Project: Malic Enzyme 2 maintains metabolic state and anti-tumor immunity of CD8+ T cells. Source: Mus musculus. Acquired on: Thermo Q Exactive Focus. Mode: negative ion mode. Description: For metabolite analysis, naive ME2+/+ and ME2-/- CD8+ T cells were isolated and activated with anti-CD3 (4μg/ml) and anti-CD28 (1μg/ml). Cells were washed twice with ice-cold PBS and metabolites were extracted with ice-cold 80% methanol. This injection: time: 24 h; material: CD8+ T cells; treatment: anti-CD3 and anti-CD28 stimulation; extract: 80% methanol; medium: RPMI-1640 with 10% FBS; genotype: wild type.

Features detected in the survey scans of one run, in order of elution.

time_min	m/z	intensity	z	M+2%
9.98	128.040	2.2e5	-	-
9.98	246.006	1.8e5	-	-
9.99	106.041	1.7e6	-	-
9.99	83.025	9.4e5	-	-
9.99	212.075	6.4e5	-	-
9.99	146.046	4.4e5	-	-
9.99	128.039	3.6e5	-	-
9.99	132.057	2.5e5	-	-
9.99	91.030	2.1e5	-	-
9.99	190.010	1.9e5	-	-
10.01	109.041	1.9e5	-	-
10.02	119.017	1.5e6	-	-
10.02	255.982	2.0e5	-	-
10.02	115.077	1.8e5	-	-
10.06	176.984	4.1e5	-	-
10.06	236.079	3.3e5	-	-
10.07	243.063	2.3e5	-	-
10.09	111.020	6.5e5	-	-
10.09	188.046	2.3e5	-	-
10.09	228.932	2.2e5	-	-
10.09	170.080	2.0e5	-	-
10.09	276.045	1.3e5	-	-
10.10	287.052	1.2e6	1	-
10.10	204.971	1.9e5	-	-
10.10	269.964	1.5e5	-	-
10.12	131.091	1.1e6	1	-
10.12	157.124	5.8e5	-	-
10.12	176.984	5.6e5	-	-
10.12	283.164	1.6e5	-	-
10.12	277.084	1.4e5	-	-
10.12	162.960	1.4e5	-	-
10.13	119.017	2.0e6	-	-
10.13	116.935	1.5e6	1	-
10.13	171.139	9.4e5	-	-
10.13	121.030	9.4e5	-	-
10.13	76.970	7.8e5	-	-
10.13	187.098	3.4e5	1	-
10.13	95.980	1.8e5	-	-
10.13	325.185	1.8e5	-	-
10.13	162.968	1.5e5	-	-
10.13	134.973	1.5e5	-	-
10.15	127.001	1.7e6	-	-
10.15	116.072	4.9e5	-	-
10.15	155.002	4.0e5	-	-
10.15	196.995	3.8e5	-	-
10.15	201.021	2.4e5	-	-
10.16	182.989	2.8e5	-	-
10.19	221.031	1.4e5	-	-
10.19	120.017	1.3e5	-	-
10.21	146.966	1.5e6	-	-
10.21	172.958	8.0e5	-	-
10.21	121.030	7.9e5	-	-
10.21	119.947	3.4e5	-	-
10.21	151.061	2.9e5	-	-
10.22	179.038	2.0e5	-	-
10.22	92.928	1.6e5	-	-
10.24	154.948	3.1e5	-	-
10.27	126.905	4.0e5	-	-
10.30	116.072	5.0e5	-	-
10.31	205.160	4.0e5	-	-
10.33	146.966	1.5e6	-	-
10.33	109.041	3.3e5	-	-
10.33	132.057	2.8e5	-	-
10.33	91.030	2.7e5	-	-
10.33	124.052	1.8e5	-	-
10.33	92.026	1.7e5	-	-
10.33	82.030	1.4e5	-	-
10.33	145.052	1.4e5	-	-
10.33	148.052	1.3e5	-	-
10.34	121.030	8.5e5	-	-
10.34	73.030	6.7e5	-	-
10.36	116.935	1.4e6	1	-
10.36	157.124	5.5e5	-	-
10.36	181.072	1.4e5	-	-
10.44	181.072	1.7e5	-	-
10.47	146.966	1.3e6	-	-
10.47	179.056	7.7e5	-	-
10.47	106.041	6.4e5	-	-
10.48	119.017	1.4e6	-	-
10.51	121.030	9.2e5	-	-
10.51	203.023	5.3e5	-	-
10.51	232.966	1.6e5	-	-
10.53	179.038	1.6e5	-	-
10.54	171.139	9.1e5	-	-
10.54	202.026	4.1e5	-	-
10.54	101.061	1.5e5	-	-
10.56	156.991	4.5e5	-	-
10.56	288.077	3.9e5	-	-
10.56	215.065	3.0e5	-	-
10.56	181.072	2.3e5	-	-
10.56	283.164	1.8e5	-	-
10.57	212.091	1.3e6	1	-
10.57	198.075	4.7e5	1	-
10.57	188.046	2.5e5	-	-
10.59	106.041	1.2e6	-	-
10.59	121.030	9.2e5	-	-
10.59	109.041	2.1e5	-	-
10.60	116.935	1.3e6	-	-
10.60	73.030	5.8e5	-	-
10.63	127.001	2.2e6	-	-
10.63	157.124	5.9e5	-	-
10.66	171.139	9.9e5	-	-
10.66	158.911	1.6e5	-	-
10.69	174.993	1.4e6	-	-
10.69	179.056	1.2e6	-	-
10.69	121.030	9.6e5	-	-
10.69	106.041	5.9e5	-	-
10.71	146.966	1.2e6	-	-
10.72	143.108	4.5e5	-	-
10.74	187.010	6.8e5	1	-
10.74	126.905	2.1e5	-	-
10.75	116.935	1.3e6	-	-
10.75	112.986	9.9e5	-	-
10.75	179.038	1.7e5	-	-
10.75	141.021	1.4e5	-	-
10.77	146.966	1.3e6	-	-
10.77	121.030	1.0e6	-	-
10.77	116.973	2.4e5	-	-
10.77	366.994	2.0e5	-	-
10.79	171.139	9.9e5	-	-
10.79	284.991	3.8e5	-	-
10.79	181.072	3.1e5	-	-
10.79	282.252	1.6e5	-	-
10.80	192.959	2.2e5	-	-
10.80	209.005	1.6e5	-	-
10.80	84.009	1.4e5	-	-
10.80	255.237	1.4e5	-	-
10.82	187.010	7.7e5	1	16
10.82	156.991	6.2e5	-	-
10.82	188.972	3.1e5	-	-
10.82	264.946	2.8e5	-	-
10.82	305.024	2.4e5	-	-
10.82	360.977	1.4e5	-	-
10.82	129.976	1.4e5	-	-
10.83	174.993	1.6e6	-	-
10.83	299.007	1.4e6	-	-
10.83	220.996	6.6e5	-	-
10.83	374.993	5.4e5	1	-
10.83	283.029	4.7e5	-	-
10.83	236.993	4.6e5	-	-
10.83	216.998	3.1e5	-	-
10.83	216.997	2.2e5	-	-
10.83	359.015	2.0e5	-	-
10.83	231.979	1.9e5	-	-
10.85	202.027	7.9e5	1	-
10.85	106.041	7.0e5	-	-
10.86	217.010	2.1e5	-	-
10.86	88.040	1.9e5	-	-
10.88	181.072	3.0e5	-	-
10.88	160.977	2.7e5	-	-
10.89	94.981	1.4e6	-	-
10.89	159.015	1.7e5	-	-
10.91	271.004	3.1e5	-	-
10.94	106.041	1.3e6	-	-
10.94	75.009	4.4e5	-	-
10.94	367.106	2.0e5	-	-
10.94	109.041	2.0e5	-	-
10.94	230.047	1.9e5	-	-
10.95	174.993	1.4e6	-	-
10.95	148.044	6.7e5	-	-
10.95	171.103	5.6e5	-	-
10.97	171.139	9.6e5	-	-
10.98	121.030	1.1e6	-	-
11.00	116.935	1.3e6	-	-
11.00	157.124	5.3e5	-	-
11.00	181.072	4.2e5	-	-
11.03	106.041	5.9e5	-	-
11.04	179.056	1.5e6	-	-
11.06	146.966	8.4e5	-	-
11.09	181.072	4.3e5	-	-
11.12	146.966	8.9e5	-	-
11.12	143.992	2.1e5	-	-
11.13	200.174	2.2e5	-	-
11.18	328.985	1.4e5	-	-
11.20	121.030	1.1e6	-	-
11.20	106.041	8.1e5	-	-
11.20	359.016	1.8e5	-	-
11.21	158.911	1.6e5	-	-
11.24	338.999	2.2e5	-	-
11.27	106.041	1.0e6	-	-
11.27	171.139	9.0e5	-	-
11.27	211.002	1.6e5	-	-
11.27	109.041	1.5e5	-	-
11.29	374.993	4.6e5	1	-
11.30	174.993	1.9e6	-	-
11.30	217.049	1.8e5	-	-
11.32	177.092	1.4e5	-	-
11.35	256.996	3.6e5	-	-
11.35	456.996	1.3e5	-	-
11.36	217.049	2.0e5	-	-
11.36	322.968	1.7e5	-	-
11.38	179.056	1.7e6	-	-
11.38	171.103	6.9e5	-	-
11.38	463.013	1.5e5	-	-
11.39	174.993	1.8e6	-	-
11.39	119.017	1.1e6	-	-
11.39	79.957	2.5e5	-	-
11.39	132.982	2.4e5	-	-
11.39	182.032	1.3e5	-	-
11.42	84.009	2.1e5	-	-
